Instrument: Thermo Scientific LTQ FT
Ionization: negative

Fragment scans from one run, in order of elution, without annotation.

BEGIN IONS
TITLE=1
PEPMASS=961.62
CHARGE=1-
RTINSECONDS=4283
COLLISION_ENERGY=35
914.48 9
915.10 100
END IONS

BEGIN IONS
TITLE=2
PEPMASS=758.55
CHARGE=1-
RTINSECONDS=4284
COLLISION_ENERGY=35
688.32 4
712.27 100
END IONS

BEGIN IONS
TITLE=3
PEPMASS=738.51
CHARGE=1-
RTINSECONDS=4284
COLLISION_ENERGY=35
279.17 100
280.21 15
476.11 14
END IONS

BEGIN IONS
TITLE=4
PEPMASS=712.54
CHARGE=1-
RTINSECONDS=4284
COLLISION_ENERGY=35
255.32 5
271.25 9
277.30 16
532.35 100
533.39 20
550.35 51
551.40 9
END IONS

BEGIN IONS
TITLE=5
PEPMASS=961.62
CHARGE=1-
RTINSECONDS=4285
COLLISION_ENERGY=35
915.13 100
END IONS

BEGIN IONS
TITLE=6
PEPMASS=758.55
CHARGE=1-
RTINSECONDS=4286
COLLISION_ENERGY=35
712.33 100
END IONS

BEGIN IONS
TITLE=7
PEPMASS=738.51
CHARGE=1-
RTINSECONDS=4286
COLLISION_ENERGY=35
279.18 100
280.29 15
476.10 13
END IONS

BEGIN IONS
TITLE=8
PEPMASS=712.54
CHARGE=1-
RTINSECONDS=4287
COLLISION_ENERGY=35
271.19 7
277.23 16
278.21 5
459.10 4
532.36 100
533.37 19
550.38 53
551.38 10
END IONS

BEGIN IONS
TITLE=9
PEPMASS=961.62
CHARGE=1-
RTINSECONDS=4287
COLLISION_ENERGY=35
915.11 100
END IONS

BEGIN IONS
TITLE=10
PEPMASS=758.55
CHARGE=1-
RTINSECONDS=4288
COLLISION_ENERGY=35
712.29 100
END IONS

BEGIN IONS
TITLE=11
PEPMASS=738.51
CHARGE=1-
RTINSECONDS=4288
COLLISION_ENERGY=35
279.14 100
280.14 14
476.16 15
END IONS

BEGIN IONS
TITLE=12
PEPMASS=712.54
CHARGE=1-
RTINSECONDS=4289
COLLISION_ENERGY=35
255.25 5
271.14 8
277.26 13
532.36 100
533.40 19
550.34 46
551.45 12
END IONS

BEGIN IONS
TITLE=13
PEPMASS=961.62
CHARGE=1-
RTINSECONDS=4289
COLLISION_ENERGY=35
915.14 100
END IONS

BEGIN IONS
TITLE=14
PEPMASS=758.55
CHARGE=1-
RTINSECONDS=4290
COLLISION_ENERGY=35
712.28 100
END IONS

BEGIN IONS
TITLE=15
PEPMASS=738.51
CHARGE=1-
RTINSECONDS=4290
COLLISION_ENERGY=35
279.16 100
280.20 16
476.10 15
END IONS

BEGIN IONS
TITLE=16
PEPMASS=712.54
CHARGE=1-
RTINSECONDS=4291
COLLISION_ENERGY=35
255.17 6
271.21 6
277.26 20
452.23 4
532.37 100
533.40 17
550.34 45
551.47 9
END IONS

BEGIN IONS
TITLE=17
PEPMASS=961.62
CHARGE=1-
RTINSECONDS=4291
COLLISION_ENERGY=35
915.13 100
END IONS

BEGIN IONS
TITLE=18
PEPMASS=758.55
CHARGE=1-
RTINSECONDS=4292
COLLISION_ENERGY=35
712.29 100
END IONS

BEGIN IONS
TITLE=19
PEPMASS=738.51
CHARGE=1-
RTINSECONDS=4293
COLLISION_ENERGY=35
279.20 100
280.21 14
476.18 15
END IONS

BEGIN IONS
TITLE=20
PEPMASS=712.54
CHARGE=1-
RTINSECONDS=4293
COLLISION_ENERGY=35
255.27 6
271.24 8
277.21 15
532.35 100
533.48 17
550.36 40
551.45 8
END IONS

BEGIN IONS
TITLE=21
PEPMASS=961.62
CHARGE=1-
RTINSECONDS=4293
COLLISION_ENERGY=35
914.43 7
915.13 100
END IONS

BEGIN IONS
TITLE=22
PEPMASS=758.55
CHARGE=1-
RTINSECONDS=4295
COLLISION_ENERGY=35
712.33 100
END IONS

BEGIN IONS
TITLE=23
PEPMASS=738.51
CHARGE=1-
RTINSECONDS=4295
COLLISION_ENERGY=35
279.19 100
280.31 15
476.17 17
END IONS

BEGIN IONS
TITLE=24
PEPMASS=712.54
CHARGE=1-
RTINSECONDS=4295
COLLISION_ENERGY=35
255.23 5
271.20 12
277.17 15
532.32 100
533.45 23
550.43 48
551.43 8
END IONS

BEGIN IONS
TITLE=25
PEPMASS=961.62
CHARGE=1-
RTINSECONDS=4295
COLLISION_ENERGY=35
915.11 100
END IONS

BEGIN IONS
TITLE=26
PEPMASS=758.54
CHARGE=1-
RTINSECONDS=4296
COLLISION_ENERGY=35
712.29 100
END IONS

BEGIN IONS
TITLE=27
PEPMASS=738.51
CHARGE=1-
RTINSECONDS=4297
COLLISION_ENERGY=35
279.15 100
280.29 14
476.09 17
END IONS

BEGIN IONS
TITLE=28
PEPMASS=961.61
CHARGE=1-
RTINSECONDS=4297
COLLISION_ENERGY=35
915.10 100
END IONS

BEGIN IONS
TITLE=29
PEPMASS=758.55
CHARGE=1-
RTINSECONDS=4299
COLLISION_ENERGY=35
712.33 100
END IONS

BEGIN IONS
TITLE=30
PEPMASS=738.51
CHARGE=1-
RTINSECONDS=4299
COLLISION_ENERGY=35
279.17 100
280.19 16
476.17 16
END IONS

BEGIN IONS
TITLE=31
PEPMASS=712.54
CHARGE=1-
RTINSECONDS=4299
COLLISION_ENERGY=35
255.14 7
271.31 11
277.07 16
278.22 5
532.34 100
533.40 21
550.46 49
551.52 12
END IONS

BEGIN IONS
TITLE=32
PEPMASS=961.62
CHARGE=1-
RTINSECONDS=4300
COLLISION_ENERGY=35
915.13 100
END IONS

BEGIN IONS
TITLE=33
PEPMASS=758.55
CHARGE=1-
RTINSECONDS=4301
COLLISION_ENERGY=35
712.29 100
END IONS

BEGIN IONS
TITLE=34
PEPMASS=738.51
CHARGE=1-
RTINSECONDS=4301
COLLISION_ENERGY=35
279.18 100
280.27 14
476.17 15
END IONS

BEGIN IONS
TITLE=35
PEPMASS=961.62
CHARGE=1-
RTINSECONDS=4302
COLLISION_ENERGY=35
915.09 100
END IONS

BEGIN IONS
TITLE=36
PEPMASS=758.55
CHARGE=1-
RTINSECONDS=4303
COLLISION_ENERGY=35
712.31 100
END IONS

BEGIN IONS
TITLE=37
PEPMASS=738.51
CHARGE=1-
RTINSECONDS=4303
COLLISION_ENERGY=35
279.20 100
280.26 13
476.19 13
END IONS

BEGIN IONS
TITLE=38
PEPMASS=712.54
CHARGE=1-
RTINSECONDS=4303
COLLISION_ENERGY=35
255.19 7
271.28 8
277.21 18
532.37 100
533.50 21
550.31 53
551.44 10
END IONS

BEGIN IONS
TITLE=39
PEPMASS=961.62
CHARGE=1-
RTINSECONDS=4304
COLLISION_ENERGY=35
915.09 100
END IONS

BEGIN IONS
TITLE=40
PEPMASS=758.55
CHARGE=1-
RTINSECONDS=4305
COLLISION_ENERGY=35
688.35 4
712.33 100
END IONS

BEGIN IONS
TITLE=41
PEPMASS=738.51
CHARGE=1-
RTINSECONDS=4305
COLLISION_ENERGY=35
279.19 100
280.21 15
476.18 15
END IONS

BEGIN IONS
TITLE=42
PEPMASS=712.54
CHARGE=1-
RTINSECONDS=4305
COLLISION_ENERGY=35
255.21 8
271.21 6
277.19 20
278.15 5
506.99 4
532.42 100
533.54 23
550.33 58
551.49 10
END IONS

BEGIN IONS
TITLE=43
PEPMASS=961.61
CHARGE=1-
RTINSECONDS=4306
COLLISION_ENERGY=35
915.12 100
END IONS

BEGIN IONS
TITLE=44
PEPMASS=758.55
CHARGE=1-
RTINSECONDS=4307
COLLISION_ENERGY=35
712.28 100
END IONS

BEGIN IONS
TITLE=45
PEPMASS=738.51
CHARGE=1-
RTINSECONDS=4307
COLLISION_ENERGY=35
279.20 100
280.24 20
476.17 18
477.26 5
668.38 4
END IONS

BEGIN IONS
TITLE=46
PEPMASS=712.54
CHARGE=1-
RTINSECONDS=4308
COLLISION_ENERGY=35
271.31 9
277.22 16
278.12 5
452.16 4
532.37 100
533.28 19
550.34 56
551.44 9
END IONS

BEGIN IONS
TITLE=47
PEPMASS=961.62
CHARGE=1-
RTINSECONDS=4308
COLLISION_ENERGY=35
915.13 100
END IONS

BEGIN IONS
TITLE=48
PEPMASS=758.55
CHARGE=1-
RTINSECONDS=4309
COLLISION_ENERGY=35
712.34 100
END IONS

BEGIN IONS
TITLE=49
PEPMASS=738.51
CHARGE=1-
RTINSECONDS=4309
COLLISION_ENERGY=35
279.20 100
280.32 18
476.18 20
END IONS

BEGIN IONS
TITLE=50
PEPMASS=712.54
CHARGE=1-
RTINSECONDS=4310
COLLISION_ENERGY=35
255.22 8
271.27 7
277.08 22
532.35 100
533.31 23
550.36 50
551.50 8
END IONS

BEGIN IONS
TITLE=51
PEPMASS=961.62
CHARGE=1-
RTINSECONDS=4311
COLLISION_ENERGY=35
915.15 100
END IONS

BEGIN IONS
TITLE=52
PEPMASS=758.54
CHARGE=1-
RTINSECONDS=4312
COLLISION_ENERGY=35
712.32 100
END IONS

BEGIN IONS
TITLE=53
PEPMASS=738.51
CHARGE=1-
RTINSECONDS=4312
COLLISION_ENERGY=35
279.16 100
280.17 17
476.18 12
END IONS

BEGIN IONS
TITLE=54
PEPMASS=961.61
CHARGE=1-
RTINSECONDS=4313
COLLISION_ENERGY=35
914.52 7
915.19 100
END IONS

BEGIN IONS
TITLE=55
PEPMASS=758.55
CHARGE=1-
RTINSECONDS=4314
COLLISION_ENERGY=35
688.37 4
712.30 100
END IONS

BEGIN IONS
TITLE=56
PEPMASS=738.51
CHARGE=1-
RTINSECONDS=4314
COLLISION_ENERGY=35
279.18 100
280.21 16
476.20 16
477.25 5
END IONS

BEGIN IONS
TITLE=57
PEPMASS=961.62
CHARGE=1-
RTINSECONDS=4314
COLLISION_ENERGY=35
915.12 100
END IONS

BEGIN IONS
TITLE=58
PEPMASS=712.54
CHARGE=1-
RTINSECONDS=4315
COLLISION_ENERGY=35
255.21 7
271.23 8
277.20 17
532.37 100
533.42 20
550.37 46
551.48 9
END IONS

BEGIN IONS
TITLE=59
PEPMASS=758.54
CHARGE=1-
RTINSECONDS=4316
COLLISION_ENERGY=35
688.32 4
712.34 100
END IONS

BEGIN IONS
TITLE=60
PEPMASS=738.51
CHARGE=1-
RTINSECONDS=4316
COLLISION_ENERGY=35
279.15 100
280.24 13
476.20 14
END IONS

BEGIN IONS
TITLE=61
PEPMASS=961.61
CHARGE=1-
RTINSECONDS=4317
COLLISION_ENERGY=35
915.07 100
END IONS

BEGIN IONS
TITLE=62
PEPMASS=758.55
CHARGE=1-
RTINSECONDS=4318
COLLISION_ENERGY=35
712.34 100
END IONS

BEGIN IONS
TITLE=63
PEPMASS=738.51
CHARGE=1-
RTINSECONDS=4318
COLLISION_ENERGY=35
279.21 100
280.23 15
476.19 16
END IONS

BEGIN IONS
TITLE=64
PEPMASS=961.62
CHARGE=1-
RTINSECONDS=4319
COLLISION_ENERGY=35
915.11 100
END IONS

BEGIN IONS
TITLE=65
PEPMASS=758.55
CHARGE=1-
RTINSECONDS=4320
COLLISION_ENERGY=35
688.29 7
712.27 100
END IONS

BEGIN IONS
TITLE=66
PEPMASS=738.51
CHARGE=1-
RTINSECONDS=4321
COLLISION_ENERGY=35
279.19 100
280.27 15
476.13 18
END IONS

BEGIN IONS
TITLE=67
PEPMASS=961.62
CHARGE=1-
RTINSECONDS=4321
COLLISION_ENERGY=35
915.11 100
END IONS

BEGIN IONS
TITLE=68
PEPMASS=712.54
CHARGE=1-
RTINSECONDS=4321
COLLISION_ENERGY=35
255.22 10
271.31 7
277.17 31
278.35 5
451.99 7
532.34 100
533.37 24
550.36 52
551.48 13
END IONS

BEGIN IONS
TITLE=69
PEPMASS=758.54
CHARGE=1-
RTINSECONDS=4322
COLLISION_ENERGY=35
688.35 9
712.32 100
END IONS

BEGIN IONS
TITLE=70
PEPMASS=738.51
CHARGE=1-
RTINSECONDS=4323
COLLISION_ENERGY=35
279.22 100
280.20 18
476.18 14
END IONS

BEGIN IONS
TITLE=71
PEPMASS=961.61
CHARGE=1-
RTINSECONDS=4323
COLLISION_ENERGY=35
915.11 100
END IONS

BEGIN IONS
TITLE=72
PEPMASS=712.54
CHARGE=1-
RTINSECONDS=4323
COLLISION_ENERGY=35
255.04 10
271.25 8
277.16 36
278.29 5
452.01 5
506.92 5
532.36 100
533.44 20
550.27 58
551.33 13
END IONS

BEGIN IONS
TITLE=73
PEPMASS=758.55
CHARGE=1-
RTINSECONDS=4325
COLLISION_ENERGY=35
688.27 4
712.26 100
END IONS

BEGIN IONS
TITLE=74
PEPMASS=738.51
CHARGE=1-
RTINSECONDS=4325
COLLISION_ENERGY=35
279.18 100
280.17 15
476.22 15
END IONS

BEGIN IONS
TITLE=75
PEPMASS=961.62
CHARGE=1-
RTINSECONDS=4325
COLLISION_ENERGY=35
915.11 100
END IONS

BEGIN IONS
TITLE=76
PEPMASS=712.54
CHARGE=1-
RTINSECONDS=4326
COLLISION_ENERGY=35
255.17 10
271.31 9
277.18 23
452.27 5
532.35 100
533.44 18
550.37 46
551.38 10
END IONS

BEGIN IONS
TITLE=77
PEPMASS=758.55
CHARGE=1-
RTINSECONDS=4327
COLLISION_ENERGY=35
688.37 7
712.33 100
END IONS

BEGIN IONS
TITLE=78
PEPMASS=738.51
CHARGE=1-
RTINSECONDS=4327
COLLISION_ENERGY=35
279.20 100
280.21 18
476.18 18
END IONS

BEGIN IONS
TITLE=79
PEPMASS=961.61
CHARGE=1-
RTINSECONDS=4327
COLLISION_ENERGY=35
915.11 100
END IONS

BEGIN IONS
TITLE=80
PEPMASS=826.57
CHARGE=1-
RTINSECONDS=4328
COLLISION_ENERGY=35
764.26 12
765.63 14
766.36 100
767.42 26
778.00 5
779.40 9
780.16 39
END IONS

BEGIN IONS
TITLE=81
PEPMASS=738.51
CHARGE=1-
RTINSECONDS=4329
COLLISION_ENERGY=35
279.16 100
280.16 14
476.14 16
END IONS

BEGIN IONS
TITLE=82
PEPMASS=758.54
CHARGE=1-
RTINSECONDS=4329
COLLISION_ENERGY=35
688.39 7
712.31 100
END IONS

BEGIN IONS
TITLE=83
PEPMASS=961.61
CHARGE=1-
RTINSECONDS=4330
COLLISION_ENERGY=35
915.13 100
END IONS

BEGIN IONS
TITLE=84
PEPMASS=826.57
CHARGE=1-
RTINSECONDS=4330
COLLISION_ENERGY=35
764.26 11
766.27 100
767.30 13
778.06 4
779.43 8
780.12 30
END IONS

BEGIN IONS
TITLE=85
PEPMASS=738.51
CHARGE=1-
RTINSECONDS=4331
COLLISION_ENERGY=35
279.15 100
280.32 14
476.15 16
END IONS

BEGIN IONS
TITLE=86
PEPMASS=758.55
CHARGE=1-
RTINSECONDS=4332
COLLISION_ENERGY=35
688.35 10
689.27 5
712.35 100
END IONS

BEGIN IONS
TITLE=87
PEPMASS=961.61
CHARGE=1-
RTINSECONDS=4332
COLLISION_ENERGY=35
915.14 100
END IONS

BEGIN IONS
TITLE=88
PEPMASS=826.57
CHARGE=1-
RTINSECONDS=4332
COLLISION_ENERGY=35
764.29 11
765.63 15
766.32 100
767.41 13
777.98 8
779.40 6
780.13 37
END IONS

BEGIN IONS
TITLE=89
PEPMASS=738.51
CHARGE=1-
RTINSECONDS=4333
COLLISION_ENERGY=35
279.18 100
280.28 18
476.14 15
END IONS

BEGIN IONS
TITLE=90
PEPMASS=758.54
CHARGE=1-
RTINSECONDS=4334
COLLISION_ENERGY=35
688.36 8
712.34 100
END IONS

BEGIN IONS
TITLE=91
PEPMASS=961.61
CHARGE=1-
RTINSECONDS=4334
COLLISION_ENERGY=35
915.10 100
END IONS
